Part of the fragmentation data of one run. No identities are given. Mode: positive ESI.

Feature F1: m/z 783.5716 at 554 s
strong (>30%): 393.2967 394.3005 413.2661
medium (5-30%): 226.9489 379.9130 395.2999 396.3112 404.9126 414.2678 415.2625 495.2907 514.8914
weak (<5%): 237.1523 242.9398 304.9160 381.2038 413.8009 663.8682

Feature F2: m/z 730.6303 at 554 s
strong (>30%): 393.2977 394.2957
medium (5-30%): 195.0589 198.0779 200.9575 217.9257 226.9462 226.9754 339.1427 395.3039 434.3401 449.3071 456.8432 524.3524 624.8972 666.3986 711.4617 728.6357

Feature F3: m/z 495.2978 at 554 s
strong (>30%): 495.2992
medium (5-30%): 158.9607 226.9531 276.2380 284.3040 288.9266 338.8605 353.3362 357.2902 398.8739 428.2851 435.1908 442.8090 451.2455 465.2700 474.3892 477.3109 493.3173

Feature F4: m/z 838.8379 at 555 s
strong (>30%): 226.9501 294.9359 362.9249 430.9129
medium (5-30%): 158.9640 200.9494 281.9504 393.3097 394.3069 401.9410 411.1824 414.2551 458.2914 499.9219 566.8942 636.7947 637.2673 836.9949

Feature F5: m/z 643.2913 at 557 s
strong (>30%): 643.2892
medium (5-30%): 151.1293 158.9668 167.1054 200.9583 226.9513 233.9157 234.9029 243.9468 249.1811 258.1830 262.2569 276.9308 376.2556 437.2500 514.8821 521.2601 575.4593

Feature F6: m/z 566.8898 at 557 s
strong (>30%): 158.9644 226.9516
medium (5-30%): 90.9730 121.1005 200.9459 226.8714 227.9548 283.2892 298.9186 299.3169 310.1383 329.2158 360.3338 362.9296 366.8952 369.2740 524.1357 564.3945

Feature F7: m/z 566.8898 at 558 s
strong (>30%): 158.9643 226.9503
medium (5-30%): 132.8320 133.0982 171.0854 173.0773 227.9500 228.9593 263.1922 289.1948 362.9297 377.3176 390.2495 491.4773 497.3057 529.4109 564.3775 565.3755

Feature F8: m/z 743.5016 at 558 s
strong (>30%): 200.9503 226.9500 336.9250 404.9149 743.5045
medium (5-30%): 158.9627 218.9205 227.9606 265.9613 268.9460 343.2610 353.1877 372.2435 430.9099 453.2700 472.9062 582.8878 741.6108

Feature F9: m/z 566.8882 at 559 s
strong (>30%): 158.9646 226.9522
medium (5-30%): 133.0984 160.9807 181.0830 185.1224 210.1416 228.9628 254.0937 259.1596 263.1250 294.9639 362.9191 362.9911 366.9186 422.1848 527.3306 535.3632

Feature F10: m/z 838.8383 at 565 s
strong (>30%): 226.9525 362.9297 430.9128 498.9032
medium (5-30%): 158.9632 200.9540 227.9483 294.9388 378.9271 393.3028 404.3386 469.3321 486.7716 537.9294 634.8757 637.2570 637.2889 770.4966

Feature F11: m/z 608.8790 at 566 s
strong (>30%): 200.9508 336.9236
medium (5-30%): 97.0678 129.9862 164.9193 201.9512 226.9486 236.1609 283.2821 288.9138 311.2288 353.2061 374.2657 378.9001 393.2942 472.8917 513.3471 549.3211

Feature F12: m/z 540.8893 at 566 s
strong (>30%): 200.9526
medium (5-30%): 132.9879 141.0542 158.9644 202.9593 226.9485 268.9378 268.9769 270.0257 307.1903 312.9445 320.8697 336.8165 440.2090 470.3676 525.4388 538.3267 539.3384

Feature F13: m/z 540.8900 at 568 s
strong (>30%): 200.9530
medium (5-30%): 135.0429 158.9606 174.9489 200.1649 201.9596 226.9487 228.9561 268.8561 292.9839 297.1888 310.9303 321.2012 359.8045 440.3551 473.3765 481.5082 526.4108

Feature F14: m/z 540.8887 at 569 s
strong (>30%): 158.9618 200.9511
medium (5-30%): 129.9873 219.0591 226.1526 226.9523 242.9477 270.9787 294.8679 295.1481 323.1058 338.8839 394.8870 475.2498 498.3180 499.2959 526.4986 538.2168

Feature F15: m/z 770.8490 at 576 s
strong (>30%): 226.9499 362.9258 430.9157
medium (5-30%): 198.9756 243.9401 336.9296 358.2621 404.9111 431.9121 498.8963 513.2523 515.3284 621.2869 635.0685 637.2747 637.2839 705.2493 735.7401

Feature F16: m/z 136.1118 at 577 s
strong (>30%): 120.0817 121.0881 136.1135
medium (5-30%): 93.0709 94.0681 102.0456 105.0568 106.0645 108.0767 117.0592 119.0710 120.1083 120.9844 132.0854 134.0964

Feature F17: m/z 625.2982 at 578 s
strong (>30%): 336.2312 625.3058
medium (5-30%): 200.9527 217.9294 221.1169 226.9507 265.9699 308.9618 336.9283 337.2428 357.1424 476.9867 551.2625 578.2507 579.2637 593.2670 594.2723 605.2756

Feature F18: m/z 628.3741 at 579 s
strong (>30%): 336.2335 337.2372 358.2125
medium (5-30%): 158.9611 216.1089 226.9514 227.9519 293.1369 336.2932 359.2194 401.2162 468.8979 547.3556 549.3502 578.2436 594.3047 625.3012 626.3106

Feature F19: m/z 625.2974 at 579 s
strong (>30%): 336.2303
medium (5-30%): 195.1042 226.9524 260.9438 282.9043 294.9363 311.2973 336.9314 337.2341 338.1992 357.2329 374.9097 485.1232 491.2397 503.3249 542.5240 551.2716 557.0549

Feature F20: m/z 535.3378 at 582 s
strong (>30%): 535.3394
medium (5-30%): 142.9382 226.9507
weak (<5%): 129.9846 143.9380 144.8803 144.9366 197.0179 265.9594 268.1645 277.1422 305.2466 362.9328 392.2405 418.2014 450.7895 457.4521 533.3920

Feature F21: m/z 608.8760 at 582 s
strong (>30%): 200.9515
medium (5-30%): 135.1190 142.9316 158.9624 189.1234 226.9492 242.9273 243.9420 253.1861 293.1539 319.2777 336.9242 337.6749 338.2457 362.9318 467.5355 513.3509 532.3583

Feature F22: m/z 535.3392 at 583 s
strong (>30%): 142.9368 535.3416
medium (5-30%): 144.9402 158.9606 175.0368 197.9746 221.1519 226.9475 227.9481 228.9650 253.1103 329.1681 380.8431 393.1044 396.1050 477.3421 524.4398 533.3751

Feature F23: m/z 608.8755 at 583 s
strong (>30%): 200.9530
medium (5-30%): 158.9619 174.9567 226.9530 294.9340 302.2569 311.9206 328.2047 336.9247 375.9382 404.9181 439.2280 446.9008 447.9000 475.0447 537.3583 547.4472 548.2764

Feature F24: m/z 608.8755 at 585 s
strong (>30%): 200.9509 226.9503 265.9590
medium (5-30%): 116.0556 158.9592 173.1400 201.9551 237.1038 271.0109 271.0568 294.9323 307.2147 336.9217 357.1292 404.9197 446.8984 537.8466 538.3544

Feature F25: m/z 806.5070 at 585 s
strong (>30%): 226.9480 806.5080
medium (5-30%): 90.9785 158.9595 242.9266 244.9608 294.9288 336.9224 352.8920 364.9290 430.9103 436.8582 447.9256 535.3397 536.3459 566.9282 579.9336 590.3270

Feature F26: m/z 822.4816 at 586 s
strong (>30%): 822.4822
medium (5-30%): 146.9841 226.9492 242.9343 268.9573 336.9379 367.1993 390.9611 416.8762 430.9072 431.9057 446.9068 469.3237 489.8943 535.3466 608.8668 655.5684 708.7693

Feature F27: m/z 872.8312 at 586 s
strong (>30%): 226.9513 430.9116
medium (5-30%): 158.9641 271.9914 393.2862 427.2241 462.8617 489.8810 537.9111 598.8758 599.8912 668.8297 672.2903 806.4894 807.3066 814.8049 869.6248 870.5554

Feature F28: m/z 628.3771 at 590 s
strong (>30%): 226.9536 336.2343
medium (5-30%): 142.9377 158.9609 158.9869 200.9558 201.9514 216.9255 230.9241 263.1249 263.1633 300.2127 336.9265 337.2349 362.9186 378.9161 379.3153 455.3275

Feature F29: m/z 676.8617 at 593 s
strong (>30%): 200.9527 336.9260 404.9145 472.9000
medium (5-30%): 158.9675 201.9482 226.9530 265.9611 363.0316 363.9309 401.9224 405.9151 437.1867 473.9134 503.3363 640.9548 651.3151 652.2906

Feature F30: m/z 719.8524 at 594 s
strong (>30%): 226.9503
medium (5-30%): 158.9644 200.9551 203.1775 243.9398 310.9153 310.9359 336.9288 352.9030 362.9176 379.9181 430.9176 447.9030 472.9005 514.8873 663.4438 676.8748 704.5103

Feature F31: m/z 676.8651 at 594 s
strong (>30%): 200.9532 226.9512 265.9620 336.9259 404.9132
medium (5-30%): 158.9635 249.9037 266.9634 337.9406 362.9279 401.9279 405.9196 472.8940 473.9158 540.9016 542.8796 566.8884 576.3874

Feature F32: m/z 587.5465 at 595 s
strong (>30%): 587.5425
medium (5-30%): 129.9893 158.9667 200.9534 226.9502 234.1557 244.9794 270.9781 294.9663 315.1357 327.1673 336.9376 362.9284 542.3465 543.4362 551.8239 584.4669 585.4543

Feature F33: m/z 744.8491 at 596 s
strong (>30%): 158.9641 200.9518 336.9273 404.9103 472.9040 540.8959
medium (5-30%): 226.9490 307.1450 338.9639 362.9280 363.9197 394.3329 420.9014 442.8604 469.9141 473.8989 537.9114 608.8782

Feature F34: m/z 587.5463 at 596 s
strong (>30%): 226.9475 587.5509
medium (5-30%): 200.9527 249.1682 264.1227 289.1879 307.1310 336.9236 362.9389 379.9197 380.9114 423.3118 529.4656 534.9290 540.9805 584.8710 585.4549 585.4920

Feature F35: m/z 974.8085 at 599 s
strong (>30%): 226.9503 430.9127 566.8890 634.8787
medium (5-30%): 158.9616 294.9767 362.9203 430.9922 466.5469 467.5340 498.8979 540.8800 567.8896 569.3428 579.8953 702.8653 705.1499 770.8479

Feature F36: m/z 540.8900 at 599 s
strong (>30%): 200.9520
medium (5-30%): 158.9668 225.1716 226.9456 230.0777 240.9097 295.1476 310.9269 315.8982 336.9334 349.9447 352.8957 392.3278 392.4736 473.4155 497.3136 538.4421 539.2321

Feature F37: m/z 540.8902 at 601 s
strong (>30%): 200.9517
medium (5-30%): 129.9875 189.0522 197.9772 198.9613 200.7873 200.8606 200.8832 201.9565 226.9520 242.9306 243.9398 265.9537 310.9219 327.2317 336.9346 366.1930 533.3596

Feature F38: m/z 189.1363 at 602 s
strong (>30%): 134.0948 149.1180
medium (5-30%): 100.9546 118.0621 134.8462 135.1021 145.0767 146.1021 147.0828 148.1097 150.1250 159.0915 160.0975 162.1385 172.1095

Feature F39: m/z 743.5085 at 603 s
strong (>30%): 158.9620 200.9534 226.9529 265.9616 336.9250 404.9187 472.9014
medium (5-30%): 227.9550 270.9690 294.9395 297.2274 337.9176 401.9263 406.3311 447.8888 606.7656 676.4951 743.5062

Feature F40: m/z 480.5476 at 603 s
strong (>30%): 480.5508
medium (5-30%): 123.1194 158.9620 162.9334 210.0463 216.8996 226.9435 228.2646 252.8737 264.9196 270.3211 309.1335 325.1483 371.1545 416.1827 442.3171 444.3285 478.1614

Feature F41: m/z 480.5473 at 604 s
strong (>30%): 480.5508
medium (5-30%): 123.0398 174.9542 184.8944 214.2459 216.9225 226.9487 242.2924 276.0368 281.9404 286.0791 301.1750 315.1451 323.1480 353.1237 462.5063 478.2472 478.2907

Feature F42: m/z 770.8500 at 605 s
strong (>30%): 226.9503 362.9224 430.9102
medium (5-30%): 158.9619 228.9490 265.9618 294.9413 312.9360 336.2271 363.9270 364.9400 365.0046 431.9186 498.9039 566.8751 634.8777 637.3016 704.4861

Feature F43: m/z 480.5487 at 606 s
strong (>30%): 480.5487
medium (5-30%): 90.9762 141.9887 158.9642 184.8801 208.9473 214.2595 240.0414 252.0560 319.1557 326.8924 402.1708 407.2394 428.9268 443.2185 449.0572 463.3435 477.7186

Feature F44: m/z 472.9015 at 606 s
strong (>30%): 200.9498
medium (5-30%): 95.0894 129.9836 163.9448 193.0872 226.9492 242.9268 267.9355 268.8517 269.8577 330.1605 352.8530 385.1766 431.3497 470.3611 470.5511 471.3399 471.3696

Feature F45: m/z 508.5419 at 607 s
strong (>30%): 508.5424
medium (5-30%): 109.0260 158.9624 191.0358 237.0053 239.9711 243.9273 244.9261 256.2670 257.2524 284.2941 320.8615 336.9145 373.1224 401.2705 443.3412 470.3323 506.5286

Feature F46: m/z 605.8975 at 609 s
strong (>30%): 129.9902 200.9511 226.9496 265.9610 336.9257
medium (5-30%): 117.0654 158.9634 221.1136 221.9638 227.9575 267.9530 268.9541 375.8421 404.9433 469.3246 489.3747 558.5062 602.4384

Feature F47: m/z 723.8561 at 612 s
strong (>30%): 226.9483
medium (5-30%): 137.1135 174.9408 227.9523 294.9395 395.3446 405.9204 419.3416 430.9050 447.9106 448.9490 472.9083 499.9081 540.8847 557.8752 653.2662 656.2402 721.4716

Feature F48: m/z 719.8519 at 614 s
strong (>30%): 226.9529
medium (5-30%): 164.9234 197.9781 200.9490 242.9247 243.9396 310.9332 311.9379 362.9294 378.9189 379.9106 416.9831 469.9259 528.2908 566.9014 637.3093 651.2914 652.3062

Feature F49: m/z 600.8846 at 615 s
strong (>30%): 226.9503 362.9308 430.9139
medium (5-30%): 135.0040 158.9631 263.1863 294.9382 295.9491 329.2487 338.3056 394.8993 430.9603 447.8889 461.9001 462.8715 465.2681 468.9845 598.4655

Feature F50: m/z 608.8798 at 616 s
strong (>30%): 200.9515 226.9505 265.9649 336.9260
medium (5-30%): 132.9838 158.9622 243.9452 266.9679 270.9760 294.9355 298.9080 404.9117 430.9189 447.9164 470.3479 541.3436 574.3420 582.8630

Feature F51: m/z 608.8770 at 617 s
strong (>30%): 158.9620 200.9528 226.9501
medium (5-30%): 197.9712 201.9538 202.9262 239.9665 243.9475 249.1643 265.9667 283.2533 323.1496 333.2118 336.9305 349.2393 430.9176 489.3152 520.8619

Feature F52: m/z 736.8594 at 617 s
strong (>30%): 226.9543 430.9171 498.8992
medium (5-30%): 158.9644 167.1753 173.0910 174.9445 261.1791 294.9453 311.9339 316.2039 362.9292 433.9243 566.9119 599.3968 634.8937 702.8528 734.5350

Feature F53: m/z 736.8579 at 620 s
strong (>30%): 158.9663 226.9486 362.9207 430.9165
medium (5-30%): 203.0553 431.9256 462.8685 463.3607 468.8788 495.5700 498.8937 514.8578 530.5137 531.8668 566.8986 634.8663 661.9470 702.8727

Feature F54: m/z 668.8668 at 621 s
strong (>30%): 226.9514 362.9312 430.9142
medium (5-30%): 158.9679 176.9673 227.9609 259.9609 309.2733 336.9273 345.1703 360.3301 361.2752 364.9652 420.8727 432.9080 453.9402 566.8760 599.4927

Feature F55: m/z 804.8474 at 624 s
strong (>30%): 226.9525 430.9116 498.8990 702.8509
medium (5-30%): 158.9666 362.9250 363.9273 415.2849 432.9280 434.9013 436.8500 566.9019 605.0741 667.9578 668.8427 704.8541 735.8484 770.8381

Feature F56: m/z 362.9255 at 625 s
strong (>30%): 79.9635 158.9612 179.1455 226.9505
medium (5-30%): 90.9774 102.9518 109.0653 149.0270 158.9109 160.9697 162.0547 184.8939 212.0574 216.7548 230.0683 232.0550 361.1485 361.2015

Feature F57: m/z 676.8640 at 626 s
strong (>30%): 226.9487 336.9234 404.9141 472.9026
medium (5-30%): 158.9617 200.9570 242.9178 256.9489 265.9604 268.9344 276.9560 363.9337 401.9333 448.8976 473.9130 537.9094 538.9115 673.5378

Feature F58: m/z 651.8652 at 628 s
strong (>30%): 226.9491
medium (5-30%): 142.9370 158.9612 200.9509 242.9308 243.9431 265.9530 268.9408 270.9746 294.9448 310.9427 311.9275 353.9130 362.9374 466.8216 540.8919 604.4323 649.3051

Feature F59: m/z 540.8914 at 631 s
strong (>30%): 200.9501
medium (5-30%): 129.9892 158.9653 159.9641 175.9531 197.9716 198.9726 201.9594 226.9542 247.9191 265.9706 270.9843 293.9825 379.9152 473.3023 499.2543 502.5280 539.3284

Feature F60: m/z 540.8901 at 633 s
strong (>30%): 200.9500
medium (5-30%): 129.9843 135.0010 158.9615 198.9753 201.0468 202.9872 203.0610 216.9251 226.9479 265.9690 298.9097 306.8933 336.9181 451.2373 503.5070 538.2795 539.3143

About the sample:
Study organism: Scleractinia
Instrument: maXis
Preparation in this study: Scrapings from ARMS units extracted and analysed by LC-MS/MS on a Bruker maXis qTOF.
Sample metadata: setting: coral reef with pH gradient, Papua New Guinea; material: ARMS unit scrapings; method: maXis qTOF LC-MS
Dataset: Papua New Guinea pH gradient ARMS
MassIVE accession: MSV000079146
